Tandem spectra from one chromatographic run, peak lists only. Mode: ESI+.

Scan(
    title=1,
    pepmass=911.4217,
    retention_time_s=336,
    ions=[(811.3047, 22), (799.3831, 16), (798.3795, 24), (686.3026, 22), (685.3002, 59), (615.2706, 33), (614.2638, 71), (544.2292, 31), (543.2271, 68), (525.2227, 19), (438.1812, 20), (432.1470, 13), (431.1396, 34), (430.1442, 100), (369.2506, 13), (302.1065, 19), (301.1028, 74), (260.0979, 14), (259.0923, 50), (256.1646, 18), (250.1195, 18), (241.0813, 14), (231.0973, 15), (185.1632, 15), (172.0609, 18), (147.1125, 26), (136.0756, 35), (129.1028, 31)]
)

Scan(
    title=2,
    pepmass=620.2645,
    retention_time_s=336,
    ions=[(602.0209, 5), (559.0214, 5), (558.0135, 40), (541.0100, 11), (540.0061, 100), (478.9819, 5), (477.9881, 33), (475.9923, 25), (457.9827, 7), (455.9834, 24), (415.9719, 13), (413.9762, 15), (411.9854, 4), (395.9666, 6), (393.9685, 26), (373.9672, 7), (351.9579, 10), (349.9667, 4), (333.9508, 6), (331.9535, 10), (329.9586, 8), (311.9466, 6), (291.9423, 5), (290.9269, 8), (289.9435, 9), (287.9448, 6), (269.9373, 5), (125.9881, 6)]
)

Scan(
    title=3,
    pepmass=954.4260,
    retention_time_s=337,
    ions=[(920.4495, 25), (854.5029, 24), (760.8639, 24), (754.8536, 25), (739.3352, 25), (731.4488, 30), (628.2966, 39), (599.3351, 26), (569.8210, 23), (502.2798, 27), (499.1980, 28), (364.1446, 29), (338.1913, 24), (329.1763, 23), (329.1429, 25), (301.1175, 25), (244.0934, 25), (217.0742, 38), (215.1345, 27), (200.0877, 24), (195.1163, 29), (181.0939, 25), (169.1334, 25), (136.0737, 100), (130.0638, 23), (129.1016, 49), (110.0716, 37), (101.0679, 30)]
)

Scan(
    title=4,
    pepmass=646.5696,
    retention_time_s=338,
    ions=[(623.2886, 22), (622.2889, 61), (465.2660, 17), (447.2565, 17), (446.2567, 51), (365.1909, 20), (349.2086, 36), (337.1935, 35), (329.1826, 17), (293.1403, 19), (266.1237, 29), (258.1076, 19), (248.1572, 41), (210.1171, 20), (209.1045, 20), (201.0873, 25), (200.1077, 20), (181.0993, 32), (171.1106, 24), (147.1115, 36), (138.0680, 20), (137.0813, 29), (136.0754, 100), (130.0600, 17), (129.1026, 43), (120.0794, 35), (110.0708, 60), (102.0562, 20)]
)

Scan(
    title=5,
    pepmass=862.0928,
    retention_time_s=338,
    ions=[(862.0956, 82), (742.8827, 39), (622.0413, 53), (470.2302, 39), (446.2613, 82), (365.1883, 88), (357.1723, 47), (337.1974, 58), (298.1394, 50), (250.1971, 41), (248.1625, 54), (245.0672, 44), (233.1611, 51), (229.1436, 49), (228.0986, 48), (209.1004, 38), (187.1447, 54), (159.0862, 47), (157.0923, 65), (141.1043, 58), (136.0742, 100), (130.1099, 52), (130.0903, 44), (129.1027, 73), (120.0802, 71), (110.0698, 46), (104.0499, 47), (101.0724, 50)]
)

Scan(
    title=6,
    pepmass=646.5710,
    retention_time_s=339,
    ions=[(628.3395, 23), (623.2915, 29), (622.2932, 50), (446.2600, 72), (442.2760, 24), (436.2294, 27), (394.2032, 19), (382.2012, 21), (379.1863, 46), (365.1943, 27), (337.1940, 44), (266.1228, 52), (248.1595, 35), (230.1491, 22), (209.1030, 40), (201.0844, 25), (199.1073, 23), (181.0974, 24), (173.0902, 23), (171.1121, 22), (147.1106, 23), (136.0750, 100), (130.0861, 28), (129.1025, 27), (129.0664, 19), (120.0797, 60), (110.0712, 76), (102.0548, 21)]
)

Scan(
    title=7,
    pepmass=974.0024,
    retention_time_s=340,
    ions=[(973.9928, 32), (914.4713, 30), (913.4585, 39), (867.9505, 61), (867.4559, 100), (866.9439, 95), (842.4368, 52), (744.3627, 49), (743.3589, 56), (628.3412, 92), (511.2918, 49), (494.2754, 37), (494.2429, 30), (493.2732, 56), (442.2751, 90), (395.2042, 32), (395.1921, 43), (394.2142, 55), (376.1992, 30), (313.1514, 40), (295.1355, 34), (280.1654, 53), (232.1423, 69), (214.1187, 70), (199.1062, 49), (197.0907, 52), (186.1190, 30), (181.0971, 55)]
)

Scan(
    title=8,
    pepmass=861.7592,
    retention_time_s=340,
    ions=[(861.7555, 72), (785.7375, 26), (771.4170, 18), (683.3500, 19), (557.2602, 18), (436.2273, 21), (387.1865, 19), (344.1585, 24), (300.1607, 19), (266.1295, 18), (248.1558, 24), (242.1138, 32), (241.1163, 27), (231.1537, 23), (230.1140, 19), (185.0911, 28), (181.1107, 32), (180.0847, 19), (169.0973, 22), (157.0956, 18), (155.0797, 19), (147.1117, 24), (143.0788, 18), (141.1035, 18), (136.0727, 20), (129.1011, 21), (120.0817, 50), (110.0694, 100)]
)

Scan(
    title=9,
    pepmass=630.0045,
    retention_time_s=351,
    ions=[(529.1998, 28), (501.2025, 45), (470.2327, 20), (424.2420, 22), (418.2668, 33), (414.1727, 25), (325.1850, 20), (285.1352, 23), (272.1834, 21), (267.1093, 32), (249.1036, 19), (248.1500, 24), (237.1367, 23), (235.1105, 34), (229.1005, 26), (213.1612, 26), (201.1077, 36), (200.1385, 20), (191.1200, 22), (185.1643, 100), (167.0811, 21), (153.1007, 40), (147.1152, 33), (141.0743, 19), (130.0854, 27), (129.1024, 38), (120.0791, 67), (110.0702, 99)]
)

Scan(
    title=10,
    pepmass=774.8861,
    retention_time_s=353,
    ions=[(774.8941, 27), (682.3618, 26), (665.8217, 27), (592.3009, 26), (568.2844, 24), (446.2589, 27), (432.7282, 32), (371.1988, 26), (365.2000, 28), (280.1307, 24), (262.1518, 24), (227.1741, 33), (226.1224, 33), (207.1130, 23), (201.1024, 25), (189.0877, 26), (181.0598, 28), (173.1281, 25), (171.1098, 29), (160.0959, 41), (159.0901, 63), (157.1319, 47), (155.0827, 23), (143.0768, 27), (136.0772, 57), (129.1013, 100), (120.0802, 71), (110.0703, 56)]
)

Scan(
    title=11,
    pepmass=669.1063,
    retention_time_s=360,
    ions=[(623.0286, 17), (622.0262, 100), (581.0115, 12), (568.2545, 13), (540.0225, 19), (533.6431, 11), (465.2776, 12), (415.9650, 10), (393.9892, 11), (294.1809, 14), (287.1729, 13), (277.1141, 20), (266.1617, 23), (249.1209, 12), (241.1295, 14), (240.1292, 13), (231.1080, 16), (217.0799, 13), (201.1178, 19), (186.0936, 14), (185.1581, 15), (183.1449, 12), (181.0645, 14), (159.0931, 22), (157.0955, 13), (147.1140, 24), (129.1019, 31), (120.0801, 19)]
)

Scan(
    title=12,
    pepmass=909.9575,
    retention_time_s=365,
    ions=[(804.3771, 21), (784.9151, 24), (754.8622, 27), (754.3323, 40), (673.3188, 33), (672.8198, 22), (400.2267, 22), (328.1097, 21), (313.2297, 23), (312.2256, 53), (310.2002, 23), (277.1242, 24), (267.2045, 28), (263.1367, 22), (258.1132, 26), (256.1468, 24), (235.1437, 23), (228.1707, 22), (213.1585, 100), (201.1241, 23), (199.1810, 23), (187.0846, 24), (185.1640, 55), (159.0913, 35), (136.0781, 26), (129.1017, 61), (126.0579, 20), (120.0802, 32)]
)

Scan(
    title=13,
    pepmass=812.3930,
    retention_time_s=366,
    ions=[(808.4200, 18), (702.3311, 20), (701.3251, 30), (538.2623, 19), (410.2251, 17), (362.1678, 25), (343.2294, 17), (312.1520, 25), (298.6890, 20), (263.0978, 21), (261.1533, 20), (240.1384, 17), (237.1317, 22), (226.1541, 22), (215.1363, 17), (215.1007, 47), (188.1108, 18), (187.1064, 35), (186.1235, 17), (185.1682, 30), (183.1146, 19), (175.1211, 24), (159.0923, 24), (155.1121, 19), (136.0753, 29), (130.0797, 19), (129.1022, 49), (120.0808, 100)]
)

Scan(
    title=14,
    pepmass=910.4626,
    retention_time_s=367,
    ions=[(714.4484, 24), (673.3221, 29), (672.8124, 35), (663.7947, 23), (590.2911, 26), (555.2966, 21), (546.7711, 19), (478.7047, 18), (475.2951, 26), (458.2658, 20), (448.3092, 20), (328.1291, 18), (326.1349, 20), (313.2327, 21), (312.2262, 66), (310.1392, 19), (284.1343, 20), (261.1174, 19), (235.1443, 18), (214.1599, 44), (213.1592, 100), (201.1178, 23), (185.1641, 94), (159.1108, 24), (155.0783, 32), (136.0746, 38), (129.1007, 62), (119.0504, 21)]
)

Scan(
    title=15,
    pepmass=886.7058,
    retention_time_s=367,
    ions=[(781.4077, 23), (755.3569, 23), (750.8470, 27), (578.8226, 22), (578.3093, 25), (436.1799, 32), (425.3206, 24), (425.2460, 24), (383.1934, 29), (357.1653, 21), (330.1402, 22), (327.2448, 23), (326.2429, 45), (325.2238, 26), (315.1430, 21), (286.1404, 26), (284.1212, 47), (240.1334, 28), (227.1744, 100), (226.1536, 29), (199.1780, 67), (199.1440, 22), (185.0908, 32), (171.1491, 30), (136.0744, 83), (129.1004, 31), (120.0780, 22), (110.0700, 44)]
)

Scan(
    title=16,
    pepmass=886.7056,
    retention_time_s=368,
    ions=[(773.4294, 26), (749.8307, 18), (642.3765, 27), (628.8107, 19), (578.3148, 42), (471.3244, 26), (425.3072, 24), (397.3131, 17), (383.1989, 17), (327.2472, 23), (326.2426, 42), (284.1262, 63), (235.1436, 16), (228.1803, 23), (227.1729, 79), (226.1574, 68), (217.1379, 17), (213.0851, 27), (200.1802, 24), (199.1800, 100), (197.1280, 17), (186.1214, 16), (181.1031, 16), (169.0966, 17), (136.0741, 47), (129.1032, 37), (120.0798, 40), (110.0715, 19)]
)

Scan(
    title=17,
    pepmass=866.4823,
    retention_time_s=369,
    ions=[(773.3448, 18), (713.1312, 19), (710.3881, 21), (685.3585, 20), (685.1133, 26), (649.5909, 18), (631.8196, 17), (452.2234, 20), (347.1699, 19), (272.1766, 22), (266.1552, 16), (255.1473, 24), (244.0933, 17), (240.0944, 17), (237.1220, 16), (232.0786, 21), (219.1122, 18), (217.1349, 19), (200.1028, 26), (191.1156, 26), (185.1268, 17), (159.0907, 21), (156.0484, 18), (136.0735, 46), (129.1012, 65), (120.0807, 100), (110.0709, 38), (102.0524, 19)]
)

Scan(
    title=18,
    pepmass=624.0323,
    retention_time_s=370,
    ions=[(622.0289, 100), (558.0163, 4), (540.0056, 12), (477.9881, 6), (455.9862, 4), (393.9684, 4)]
)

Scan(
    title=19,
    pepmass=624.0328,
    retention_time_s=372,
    ions=[(622.0291, 100), (558.0151, 4), (540.0058, 12), (477.9882, 5), (475.9941, 3), (393.9697, 3)]
)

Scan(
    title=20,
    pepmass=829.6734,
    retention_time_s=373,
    ions=[(809.3802, 31), (666.0170, 24), (591.2939, 29), (546.2747, 34), (499.2756, 25), (404.2201, 27), (385.2578, 25), (355.1938, 26), (268.1282, 26), (257.1964, 28), (257.1260, 27), (244.0962, 33), (243.1332, 23), (227.1790, 57), (217.0746, 25), (213.0896, 26), (201.1187, 31), (201.0855, 26), (199.1813, 26), (183.1163, 26), (172.1093, 25), (171.1487, 40), (159.0921, 36), (138.0509, 28), (136.0753, 77), (129.0999, 77), (120.0799, 100), (104.0547, 40)]
)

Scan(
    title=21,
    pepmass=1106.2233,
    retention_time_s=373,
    ions=[(930.4688, 24), (929.4518, 27), (928.4478, 42), (840.4402, 23), (650.9820, 21), (588.3723, 40), (561.3749, 24), (533.2968, 22), (490.3123, 20), (489.3141, 42), (475.2855, 31), (425.3145, 35), (415.2279, 31), (391.2423, 25), (362.2031, 38), (333.1535, 26), (326.2418, 100), (256.1623, 21), (244.1637, 24), (227.1759, 53), (200.1816, 33), (199.1794, 27), (199.1373, 22), (171.1455, 22), (169.1309, 21), (136.0743, 58), (120.0792, 42), (110.0686, 22)]
)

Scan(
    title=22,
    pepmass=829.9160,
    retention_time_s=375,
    ions=[(716.3867, 24), (645.3348, 22), (589.3798, 19), (546.2624, 24), (515.2559, 36), (489.3091, 21), (465.2334, 38), (464.7291, 58), (425.3066, 27), (415.2324, 23), (326.2460, 66), (284.1252, 26), (263.1362, 20), (245.1615, 19), (244.1625, 48), (235.1083, 28), (227.1754, 100), (214.0903, 21), (213.1560, 31), (213.0891, 18), (201.1255, 29), (199.1790, 58), (199.1455, 21), (181.0942, 18), (171.1479, 27), (159.0900, 20), (136.0740, 37), (120.0790, 43)]
)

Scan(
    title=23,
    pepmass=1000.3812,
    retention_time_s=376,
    ions=[(974.5018, 23), (974.1780, 21), (973.8339, 31), (951.1769, 25), (940.4435, 19), (913.4907, 20), (913.1391, 28), (912.7968, 29), (912.4858, 25), (875.1338, 21), (842.1014, 28), (780.3979, 21), (731.1360, 30), (730.8987, 27), (686.7576, 30), (684.8541, 25), (677.6134, 25), (452.2274, 26), (245.0756, 21), (240.0963, 45), (219.1132, 26), (200.1049, 28), (191.1178, 39), (185.1609, 21), (136.0755, 87), (129.1033, 35), (120.0810, 100), (110.0713, 51)]
)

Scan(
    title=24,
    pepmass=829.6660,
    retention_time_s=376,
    ions=[(749.8359, 14), (716.3683, 15), (645.3366, 16), (546.2739, 34), (465.2306, 30), (464.7299, 65), (425.3157, 19), (415.2304, 23), (385.1798, 18), (383.1931, 13), (327.2440, 15), (326.2414, 59), (312.2294, 14), (284.1219, 27), (256.1448, 15), (244.1657, 42), (235.0983, 12), (228.1804, 19), (227.1751, 100), (213.0869, 15), (200.1818, 20), (199.1796, 53), (185.0936, 20), (181.0964, 13), (159.0883, 15), (136.0752, 23), (129.1025, 33), (120.0817, 28)]
)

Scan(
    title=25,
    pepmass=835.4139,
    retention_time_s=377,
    ions=[(832.8647, 17), (729.5719, 14), (590.7949, 13), (576.8168, 14), (489.3120, 17), (476.2087, 13), (475.7224, 15), (355.1609, 15), (326.2421, 42), (284.1394, 20), (270.1057, 14), (263.1421, 16), (256.1395, 20), (244.1639, 32), (235.1449, 14), (227.1732, 100), (226.1571, 15), (213.1560, 13), (199.1812, 71), (199.1427, 17), (185.1615, 20), (171.1471, 21), (159.0903, 17), (147.1152, 13), (136.0741, 42), (129.1024, 27), (120.0794, 38), (110.0684, 14)]
)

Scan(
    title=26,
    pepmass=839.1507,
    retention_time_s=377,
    ions=[(483.7262, 14), (327.2426, 15), (326.2426, 38), (286.1377, 14), (245.1534, 16), (244.1638, 33), (240.1333, 14), (231.1104, 20), (231.0751, 13), (228.1773, 14), (228.1127, 13), (227.1749, 74), (213.1641, 13), (209.0857, 15), (204.1111, 14), (200.1837, 15), (199.1787, 100), (199.1424, 20), (197.1280, 17), (171.1512, 15), (160.1041, 15), (152.0816, 14), (136.0747, 56), (132.0777, 17), (129.1004, 20), (126.0572, 15), (120.0803, 17), (110.0684, 21)]
)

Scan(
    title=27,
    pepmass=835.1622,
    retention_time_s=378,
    ions=[(622.2654, 21), (468.7420, 23), (464.7271, 23), (415.2283, 30), (341.1754, 19), (327.2500, 38), (326.2447, 43), (297.1521, 22), (284.1378, 21), (256.1462, 24), (244.1627, 47), (244.1225, 19), (228.1781, 26), (227.1755, 100), (221.1290, 19), (213.1610, 23), (199.1790, 62), (199.1072, 26), (187.0696, 27), (173.0866, 19), (167.0847, 19), (159.0937, 24), (147.1142, 22), (137.0776, 26), (136.0740, 41), (129.1020, 26), (120.0797, 63), (110.0714, 32)]
)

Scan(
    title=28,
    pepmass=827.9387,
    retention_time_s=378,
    ions=[(749.8361, 17), (645.3349, 25), (560.3754, 17), (515.2452, 23), (489.3053, 23), (465.7338, 19), (465.2253, 34), (464.7303, 58), (425.3110, 32), (415.2301, 21), (397.3103, 19), (326.2432, 34), (285.1298, 22), (284.1271, 24), (244.1646, 45), (233.1275, 21), (228.1756, 32), (227.1747, 100), (226.1585, 17), (214.1150, 30), (213.1579, 19), (213.0878, 34), (200.1887, 16), (199.1810, 53), (171.1508, 22), (136.0745, 51), (129.1011, 40), (120.0806, 51)]
)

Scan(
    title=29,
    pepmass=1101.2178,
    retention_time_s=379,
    ions=[(1087.5643, 14), (1086.0630, 15), (1066.4160, 14), (1016.3815, 15), (929.4615, 20), (928.4482, 29), (887.9197, 15), (622.0269, 15), (588.3757, 41), (546.2721, 21), (489.3062, 27), (472.1986, 16), (464.7350, 17), (447.2905, 17), (425.3086, 50), (397.3146, 16), (362.2049, 22), (327.2453, 17), (326.2437, 100), (285.1846, 17), (263.1398, 21), (244.1664, 16), (228.1721, 20), (227.1763, 77), (199.1799, 21), (186.1262, 15), (129.1017, 41), (120.0810, 50)]
)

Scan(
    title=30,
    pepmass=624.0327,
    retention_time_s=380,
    ions=[(622.0291, 100), (558.0162, 5), (540.0057, 14), (477.9885, 5), (475.9937, 3), (455.9873, 3), (393.9717, 4)]
)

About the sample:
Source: Homo sapiens
Acquired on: maXis
Sample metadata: material: gastrointestinal mucosal biopsy or stool; method: aqueous extract, maXis
Data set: Human dataset
MassIVE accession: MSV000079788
